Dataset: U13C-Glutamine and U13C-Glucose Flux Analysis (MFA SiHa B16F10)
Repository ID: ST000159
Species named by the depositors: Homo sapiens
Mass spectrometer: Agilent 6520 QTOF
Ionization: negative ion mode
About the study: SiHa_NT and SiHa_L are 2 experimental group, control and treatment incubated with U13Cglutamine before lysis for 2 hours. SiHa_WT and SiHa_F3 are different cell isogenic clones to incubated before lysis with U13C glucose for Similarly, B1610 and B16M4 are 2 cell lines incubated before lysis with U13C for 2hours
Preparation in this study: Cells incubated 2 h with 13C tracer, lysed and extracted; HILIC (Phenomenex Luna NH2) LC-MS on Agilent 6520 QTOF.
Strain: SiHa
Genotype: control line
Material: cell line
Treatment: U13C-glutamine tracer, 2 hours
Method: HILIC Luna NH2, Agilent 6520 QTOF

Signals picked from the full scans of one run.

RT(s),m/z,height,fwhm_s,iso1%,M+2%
1720,410.246,1.8e3,48,-,-
1721,249.028,1.7e3,14,-,-
1721,602.237,1.6e3,37,-,-
1722,369.241,1.2e3,33,-,-
1722,176.930,1.2e3,44,-,-
1723,194.904,2.1e3,6,-,-
1723,247.044,2.0e3,20,-,-
1723,660.200,1.6e3,71,-,-
1723,233.045,1.5e3,30,-,-
1723,407.263,1.4e3,88,-,-
1723,272.881,1.2e3,36,-,-
1723,413.861,1.2e3,7,-,-
1724,416.269,1.3e3,22,-,-
1725,120.034,1.2e3,11,-,-
1725,261.128,1.2e3,28,-,-
1726,259.921,1.3e3,68,-,-
1729,434.971,1.4e3,23,-,-
1729,432.263,1.3e3,20,-,-
1729,475.297,1.0e3,35,-,-
1734,659.199,3.1e3,77,-,-
1734,287.911,1.1e3,85,-,-
1734,268.155,1.1e3,26,-,-
1735,455.835,1.1e3,70,-,-
1736,138.936,1.2e3,112,-,-
1736,260.919,1.0e3,35,-,-
1737,247.043,2.2e3,9,-,-
1737,263.105,1.2e3,6,-,-
1737,199.170,1.0e3,63,-,-
1738,254.907,1.1e3,26,-,-
1738,171.139,1.0e3,45,-,-
1739,194.904,2.2e3,8,-,-
1740,233.043,1.5e3,12,-,-
1740,150.936,1.1e3,11,-,-
1742,265.004,1.1e3,96,-,-
1742,719.215,1.0e3,26,-,-
1743,413.874,1.3e3,16,-,-
1743,413.826,1.2e3,16,-,-
1743,157.124,1.2e3,9,-,-
1743,871.685,1.1e3,23,-,-
1745,247.046,2.1e3,7,-,-
1745,494.955,1.1e3,37,-,-
1747,270.880,1.8e3,20,-,-
1747,434.971,1.4e3,68,-,-
1747,334.147,1.0e3,41,-,-
1748,291.101,1.3e3,26,-,-
1750,330.991,1.3e3,28,-,-
1752,406.159,1.8e3,73,-,-
1753,500.838,1.0e3,8,-,-
1755,257.927,1.0e3,7,-,-
1756,861.548,1.2e3,36,-,-
1756,150.936,1.2e3,63,-,-
1757,364.889,1.4e3,83,-,-
1757,196.902,1.1e3,9,-,-
1758,194.933,3.1e3,24,-,-
1760,287.909,1.1e3,8,-,-
1762,233.044,1.7e3,24,-,-
1762,311.902,1.1e3,14,-,-
1764,120.037,1.2e3,30,-,-
1764,361.191,1.1e3,9,-,-
1765,409.242,1.6e3,143,-,-
1767,209.935,1.0e3,70,-,-
1768,413.875,9.9e2,8,-,-
1769,465.143,1.7e3,16,-,-
1771,536.807,1.3e3,79,-,-
1771,263.104,1.0e3,10,-,-
1774,330.991,1.0e3,22,-,-
1774,134.972,1.0e3,51,-,-
1775,270.880,1.9e3,8,-,-
1777,174.059,2.3e3,81,-,-
1777,267.149,1.4e3,26,-,-
1777,196.904,1.2e3,16,-,-
1778,380.905,1.1e3,141,-,-
1781,194.935,2.7e3,22,-,-
1781,285.047,2.2e3,150,-,-
1782,330.291,2.2e3,62,-,-
1782,294.890,1.6e3,87,-,-
1782,233.048,1.5e3,25,-,-
1782,353.856,1.0e3,24,-,-
1783,399.862,1.0e3,78,-,-
1785,770.570,1.4e3,118,-,-
1786,465.151,1.5e3,20,-,-
1786,176.930,1.3e3,57,-,-
1786,311.901,1.1e3,33,-,-
1787,177.039,1.9e3,64,-,-
1787,294.888,1.4e3,9,-,-
1787,872.673,1.4e3,10,-,-
1788,361.189,1.1e3,60,-,-
1788,228.206,1.1e3,40,-,-
1791,270.881,2.1e3,80,-,-
1792,196.904,1.2e3,11,-,-
1792,312.983,1.0e3,9,-,-
1793,848.607,1.4e3,25,-,-
1794,233.045,1.6e3,18,-,-
1795,334.145,1.1e3,28,-,-
1796,120.036,1.4e3,26,-,-
1797,871.684,3.2e3,112,-,-
1797,234.922,2.4e3,142,-,-
1797,209.933,1.0e3,5,-,-
1801,146.029,2.0e3,133,-,-
1801,312.986,1.2e3,39,-,-
1802,354.854,1.0e3,85,-,-
1803,177.041,2.0e3,146,-,-
1803,829.286,1.6e3,49,-,-
1804,844.605,2.3e3,88,43,-
1805,465.145,1.7e3,14,-,-
1805,209.067,1.3e3,92,-,-
1806,247.044,2.8e3,48,-,-
1806,233.047,1.4e3,18,-,-
1806,312.903,1.2e3,48,-,-
1807,870.623,1.9e3,82,-,-
1807,726.574,1.6e3,115,-,-
1807,287.911,1.1e3,47,-,-
1809,794.311,2.4e3,60,60,24
1809,186.973,1.8e3,138,-,-
1809,788.542,1.4e3,154,-,-
1809,196.994,1.0e3,19,-,-
1810,845.624,1.0e3,56,-,-
1811,820.582,1.4e3,192,-,-
1811,209.934,1.0e3,63,-,-
1811,259.920,1.0e3,52,-,-
1812,793.308,3.3e3,67,-,-
1812,150.936,1.0e3,6,-,-
1813,872.675,1.9e3,129,-,-
1814,873.670,2.8e3,134,-,-
1814,830.288,1.4e3,44,78,-
1817,745.555,1.5e3,34,-,-
1820,233.045,1.8e3,19,-,-
1821,211.078,2.3e3,227,-,-
1821,120.036,1.6e3,26,-,-
1821,578.815,9.9e2,89,-,-
1823,356.994,2.0e3,381,-,-
1824,434.970,1.4e3,21,-,-
1826,874.670,1.7e3,85,37,-
1828,465.156,1.3e3,6,-,-
1828,334.143,1.0e3,23,-,-
1831,194.937,2.5e3,14,-,-
1832,146.028,1.8e3,147,-,-
1832,176.931,1.0e3,15,-,-
1833,194.934,2.5e3,40,-,-
1833,266.151,1.9e3,65,-,-
1833,195.034,1.6e3,76,-,-
1834,291.101,1.1e3,23,-,-
1834,727.570,1.0e3,8,-,-
1838,233.047,1.6e3,23,-,-
1839,116.964,2.3e3,9,-,-
1841,264.008,1.3e3,32,-,-
1844,196.905,1.1e3,19,-,-
1844,261.057,1.0e3,34,-,-
1845,194.938,2.2e3,11,-,-
1845,174.059,1.8e3,202,-,-
1845,253.019,1.7e3,39,-,-
1845,157.123,1.7e3,270,-,-
1849,233.924,2.2e3,201,-,-
1849,270.881,1.8e3,184,-,-
1849,143.107,1.1e3,45,-,-
1851,285.046,2.0e3,76,-,-
1853,874.659,1.6e3,16,-,-
1853,291.100,1.4e3,18,-,-
1855,312.906,1.1e3,9,-,-
1855,264.008,1.1e3,18,-,-
1856,194.933,2.3e3,16,-,-
1857,249.027,2.4e3,84,-,-
1858,332.272,1.4e3,7,-,-
1859,253.019,1.9e3,36,-,-
1859,334.144,1.1e3,33,-,-
1861,361.190,1.0e3,20,-,-
1862,818.586,1.2e3,118,-,-
1862,138.939,1.1e3,13,-,-
1862,173.076,1.0e3,114,-,-
1862,294.891,1.0e3,12,-,-
1864,874.648,1.4e3,23,-,-
1865,389.305,1.3e3,10,-,-
1866,249.031,2.2e3,8,-,-
1867,194.938,2.3e3,10,-,-
1870,465.145,1.6e3,17,-,-
1871,846.627,3.2e3,153,65,-
1872,463.325,1.0e3,11,43,-
1873,326.032,1.2e3,43,-,-
1875,212.076,1.0e3,42,-,-
1876,208.071,2.8e3,216,-,-
1877,728.556,1.5e3,102,-,-
1877,233.048,1.5e3,10,-,-
1877,463.318,1.1e3,25,-,-
1882,849.611,1.8e3,118,-,-
1882,435.082,1.0e3,56,-,-
1883,389.308,1.4e3,170,-,-
1883,294.889,1.1e3,85,-,-
1885,195.034,1.0e3,13,-,-
1886,249.027,2.1e3,32,-,-
1886,176.930,1.1e3,29,-,-
1887,810.682,1.0e3,63,81,-
1888,465.153,1.8e3,19,-,-
1888,274.051,1.0e3,23,-,-
1890,848.611,3.3e3,127,-,-
1890,253.020,1.7e3,11,-,-
1890,234.924,1.6e3,7,-,-
1892,194.935,2.7e3,22,-,-
1894,873.661,1.5e3,27,-,-
1895,194.938,2.1e3,9,-,-
1896,192.067,1.1e3,12,-,-
